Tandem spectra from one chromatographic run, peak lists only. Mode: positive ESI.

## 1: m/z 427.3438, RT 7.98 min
187.1157: 40
231.1789: 34
273.2293: 43
340.2835: 65
381.3250: 164
382.3221: 52
427.3471: 999

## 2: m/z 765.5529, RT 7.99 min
337.1131: 100
449.3134: 395
450.3209: 118
451.2759: 21
451.3174: 24
762.5505: 20
763.4944: 31
763.5345: 40
765.5532: 999

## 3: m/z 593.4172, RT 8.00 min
411.3732: 499
412.3768: 135
413.3783: 19
429.3803: 15
589.4427: 23
590.4434: 364
591.3408: 23
591.4431: 111
593.4158: 999

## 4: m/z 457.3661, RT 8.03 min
121.1042: 33
133.1039: 32
173.1370: 39
215.1486: 45
403.3462: 41
421.3573: 379
422.3591: 192
437.3507: 139
438.3518: 35
439.3659: 135
440.3699: 52
455.3625: 999
457.3603: 967

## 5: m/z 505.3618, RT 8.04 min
156.0769: 18
337.1702: 23
415.1913: 19
502.3895: 189
503.2901: 25
503.3539: 51
503.3937: 60
505.3619: 999

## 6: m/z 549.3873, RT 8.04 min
337.1111: 90
545.4133: 36
546.3441: 45
546.4178: 722
547.4182: 175
549.3892: 999

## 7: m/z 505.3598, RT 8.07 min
501.3866: 26
502.3889: 684
503.3940: 235
505.3621: 999

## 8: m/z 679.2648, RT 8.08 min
337.1119: 452
338.1183: 72
365.1442: 999
366.1481: 199
367.1522: 34
677.4946: 548

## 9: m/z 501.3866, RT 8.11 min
499.3723: 12
501.3865: 999

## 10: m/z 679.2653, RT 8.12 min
337.1119: 455
338.1143: 82
365.1450: 999
366.1464: 192
677.4952: 569

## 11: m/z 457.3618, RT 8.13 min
121.1046: 11
123.1168: 7
125.0986: 7
133.1069: 8
135.1191: 9
147.1214: 10
149.0600: 14
175.1507: 10
189.1693: 8
193.1659: 7
418.3474: 8
421.3549: 45
422.3601: 15
437.3519: 25
438.3536: 8
439.3712: 23
440.3718: 7
455.3601: 135
457.3600: 999

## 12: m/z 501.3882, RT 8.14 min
499.3726: 30
501.3870: 999

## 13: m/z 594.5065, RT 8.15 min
73.0653: 695
95.0878: 96
145.1273: 999
337.1146: 162
411.3704: 322
412.3802: 96
591.3287: 87
591.4098: 330
591.4398: 370
592.4164: 154

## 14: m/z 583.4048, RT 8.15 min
133.0890: 25
337.1146: 44
580.4002: 46
580.8976: 23
581.3509: 39
581.4062: 54
583.4052: 999

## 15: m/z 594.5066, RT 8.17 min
73.0664: 671
123.1167: 83
145.1255: 999
591.3932: 152
591.4479: 321
592.4553: 157

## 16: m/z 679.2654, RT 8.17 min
337.1125: 533
338.1137: 133
365.1447: 999
366.1496: 248
677.4844: 53

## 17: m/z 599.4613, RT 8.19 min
89.0616: 6
177.0326: 14
179.0724: 52
197.0796: 7
259.0397: 86
263.0017: 10
315.1033: 197
316.1099: 17
333.1133: 7
369.1147: 9
387.1252: 6
427.1851: 7
443.1893: 13
445.2009: 6
471.1841: 61
472.1837: 7
489.1917: 7
499.2510: 57
500.2549: 12
501.2687: 22
502.2725: 8
527.2494: 106
528.2535: 22
545.2598: 85
546.2670: 29
597.4421: 15
597.8900: 8
599.4611: 999

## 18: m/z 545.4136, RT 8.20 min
337.1127: 123
338.1165: 45
543.3915: 52
545.4131: 999

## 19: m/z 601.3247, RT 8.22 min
159.0235: 13
177.0323: 33
179.0716: 141
213.0346: 13
241.0289: 14
259.0387: 168
260.0463: 14
315.1032: 393
316.1086: 52
369.1181: 15
371.1290: 25
397.1138: 17
415.1201: 14
427.1933: 14
443.1882: 38
445.1994: 17
471.1843: 94
472.1885: 28
489.1973: 14
499.2534: 118
500.2574: 30
501.2684: 57
502.2704: 13
527.2485: 166
528.2521: 42
545.2603: 178
546.2659: 49
599.4609: 396
601.3236: 999

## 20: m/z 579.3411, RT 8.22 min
152.9986: 62
162.9832: 49
180.9934: 368
191.0139: 37
199.0046: 76
216.9949: 68
219.0099: 80
235.0058: 307
236.0092: 30
237.0558: 83
244.9895: 188
263.0009: 999
264.0053: 76
291.0722: 42
319.0663: 106
375.1273: 65
393.1401: 46
449.2053: 73

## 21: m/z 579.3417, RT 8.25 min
152.9970: 66
162.9820: 60
180.9936: 447
191.0142: 42
199.0046: 101
216.9954: 87
219.0095: 89
235.0052: 348
237.0563: 92
244.9908: 171
263.0009: 999
264.0048: 95
275.0760: 38
281.0134: 36
291.0681: 42
293.1206: 38
319.0646: 134
337.0752: 30
375.1279: 60
393.1389: 58
449.2056: 64

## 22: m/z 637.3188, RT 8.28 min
147.1198: 55
239.0521: 32
337.0307: 210
338.0336: 31
393.0946: 329
394.0966: 61
469.1267: 54
525.1903: 289
526.1939: 76
581.2541: 999
582.2579: 293
583.2594: 47
637.3191: 391

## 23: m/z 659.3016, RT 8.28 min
656.9235: 15
657.4661: 230
659.3019: 999

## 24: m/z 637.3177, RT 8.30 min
147.1188: 85
239.0513: 46
337.0305: 261
338.0349: 43
393.0948: 427
394.0987: 80
469.1267: 56
525.1912: 303
526.1947: 99
581.2549: 999
582.2574: 335
583.2607: 60
637.3196: 341

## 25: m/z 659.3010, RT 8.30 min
136.0649: 34
657.4688: 330
659.3004: 999

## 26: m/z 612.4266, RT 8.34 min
117.0971: 24
121.1023: 22
133.1001: 26
149.1316: 23
283.2668: 23
315.1060: 30
331.1010: 21
337.1070: 24
609.3362: 26
609.4165: 91
609.9194: 41
610.4196: 22
612.4258: 999

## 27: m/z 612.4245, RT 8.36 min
117.0904: 16
269.1378: 26
283.2657: 26
315.1106: 17
337.1136: 24
609.3457: 29
609.4117: 41
609.4634: 28
610.3396: 18
610.4152: 40
612.4276: 999

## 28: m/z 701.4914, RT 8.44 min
310.2886: 17
337.1098: 11
365.1433: 25
699.3990: 11
699.4579: 20
699.5012: 25
701.4934: 999

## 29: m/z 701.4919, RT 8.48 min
365.1371: 30
698.4569: 34
699.4779: 42
701.4922: 999

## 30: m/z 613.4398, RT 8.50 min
317.1757: 21
427.3677: 20
610.4572: 19
611.4182: 161
611.9207: 84
613.4390: 999

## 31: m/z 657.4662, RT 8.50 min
338.1161: 24
339.1166: 37
654.4508: 31
655.3980: 31
655.4401: 41
657.4669: 999

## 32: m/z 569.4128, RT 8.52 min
123.1175: 34
311.3080: 34
337.1006: 20
368.3610: 132
369.3648: 29
567.3544: 22
567.4147: 34
567.8691: 20
569.4124: 999

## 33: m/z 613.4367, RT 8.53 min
317.1678: 67
337.1111: 55
459.2875: 35
505.2898: 37
610.4126: 43
611.3495: 38
611.4187: 397
611.9206: 280
613.4394: 999

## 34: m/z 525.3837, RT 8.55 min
522.3542: 44
523.3676: 313
525.3844: 999

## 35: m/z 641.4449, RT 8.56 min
161.1371: 21
175.1348: 22
189.1105: 22
305.1657: 57
325.2065: 71
337.1097: 60
639.4286: 32
641.4454: 999

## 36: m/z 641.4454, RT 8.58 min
189.1156: 13
305.1577: 41
325.2031: 47
337.1087: 41
425.3689: 13
638.4169: 23
639.4306: 32
641.4445: 999

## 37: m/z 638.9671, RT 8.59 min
309.2835: 382
325.2083: 433
337.1096: 999
505.3435: 325
635.4213: 386
636.4446: 508
637.3646: 411
637.4520: 678

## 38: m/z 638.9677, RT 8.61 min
175.1394: 237
305.1671: 653
325.2065: 917
337.1111: 999
447.2999: 295
563.3843: 264
635.4218: 243
636.4228: 276
637.4071: 331

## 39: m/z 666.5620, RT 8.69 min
73.0663: 481
74.0678: 54
145.1246: 999
365.1435: 87
663.4795: 493
664.4765: 219

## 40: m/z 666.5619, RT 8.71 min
73.0653: 515
145.1261: 999
146.1285: 108
365.1363: 135
663.4359: 274
663.4827: 834
664.4758: 426

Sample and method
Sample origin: Homo sapiens
MS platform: maXis
Preparation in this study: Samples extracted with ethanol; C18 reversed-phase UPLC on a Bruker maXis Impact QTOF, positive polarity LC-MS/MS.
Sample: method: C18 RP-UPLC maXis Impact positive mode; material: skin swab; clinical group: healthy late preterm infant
